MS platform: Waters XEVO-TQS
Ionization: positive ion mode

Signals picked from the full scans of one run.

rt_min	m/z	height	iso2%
3.82	195.228	4.1e6	-
3.82	74.382	3.3e6	-
3.82	129.843	2.9e6	-
3.82	238.836	2.6e6	-
3.82	121.838	2.5e6	-
3.82	121.710	2.1e6	-
3.82	216.616	2.1e6	-
3.86	293.073	3.9e6	-
3.86	222.507	2.6e6	-
3.86	160.583	2.5e6	-
3.86	122.094	2.5e6	-
3.86	151.297	2.3e6	-
3.89	131.188	1.8e7	-
3.89	130.676	1.7e7	-
3.89	130.996	1.7e7	-
3.89	131.124	1.6e7	-
3.89	130.932	1.6e7	-
3.89	131.060	1.4e7	-
3.89	130.804	1.4e7	-
3.89	130.612	1.2e7	-
3.89	130.548	1.1e7	-
3.89	223.852	3.0e6	-
3.89	130.035	2.4e6	-
3.89	142.972	2.1e6	-
3.89	98.206	2.1e6	-
3.89	141.947	1.9e6	-
3.93	150.913	3.8e6	-
3.93	150.400	3.5e6	-
3.93	293.265	3.2e6	-
3.93	150.849	3.0e6	-
3.93	149.568	2.8e6	-
3.93	199.006	2.6e6	-
3.93	171.469	2.1e6	-
3.93	55.937	2.1e6	-
3.93	82.964	1.8e6	-
3.96	86.999	6.2e6	-
3.96	87.127	6.2e6	-
3.96	87.191	6.1e6	-
3.96	87.255	5.4e6	-
3.96	224.428	3.2e6	-
3.96	222.891	2.6e6	-
3.96	145.918	2.3e6	-
3.96	295.699	2.0e6	-
3.96	149.248	1.8e6	-
3.96	225.133	1.7e6	-
3.99	126.001	6.8e6	-
3.99	125.873	6.2e6	-
3.99	125.809	5.9e6	-
3.99	152.962	3.2e6	-
3.99	194.459	2.6e6	-
3.99	97.758	2.1e6	-
3.99	148.607	1.6e6	-
4.03	86.935	7.5e6	-
4.03	86.806	5.8e6	-
4.03	84.885	5.1e6	-
4.03	86.678	4.9e6	-
4.03	152.770	3.7e6	-
4.03	217.192	3.2e6	-
4.03	122.222	3.0e6	-
4.03	84.757	2.9e6	-
4.03	223.148	2.5e6	-
4.03	216.808	2.3e6	-
4.03	97.118	2.2e6	-
4.06	84.693	3.3e6	-
4.06	134.326	3.1e6	-
4.06	217.320	2.9e6	-
4.06	293.137	2.3e6	-
4.06	238.900	2.2e6	-
4.06	176.721	1.9e6	-
4.06	177.297	1.9e6	-
4.10	130.804	9.6e6	-
4.10	130.676	8.1e6	-
4.10	130.612	7.3e6	-
4.10	134.134	3.3e6	-
4.10	138.681	3.0e6	-
4.10	216.936	2.7e6	-
4.10	195.420	2.4e6	-
4.13	220.650	3.7e6	-
4.13	181.587	2.2e6	-
4.13	233.649	2.1e6	-
4.13	136.824	1.8e6	-
4.16	181.844	1.4e7	-
4.16	181.972	1.2e7	-
4.16	182.100	1.1e7	-
4.16	182.356	9.0e6	-
4.16	181.716	6.7e6	-
4.16	193.755	4.2e6	-
4.16	177.041	3.8e6	-
4.16	182.676	3.0e6	-
4.16	183.316	2.8e6	-
4.16	292.881	2.6e6	-
4.16	183.188	2.5e6	-
4.16	149.055	2.4e6	-
4.16	101.985	2.1e6	-
4.16	102.113	2.0e6	-
4.16	55.809	1.9e6	-
4.20	182.164	1.3e7	-
4.20	182.292	1.3e7	-
4.20	182.036	1.1e7	-
4.20	182.228	9.9e6	-
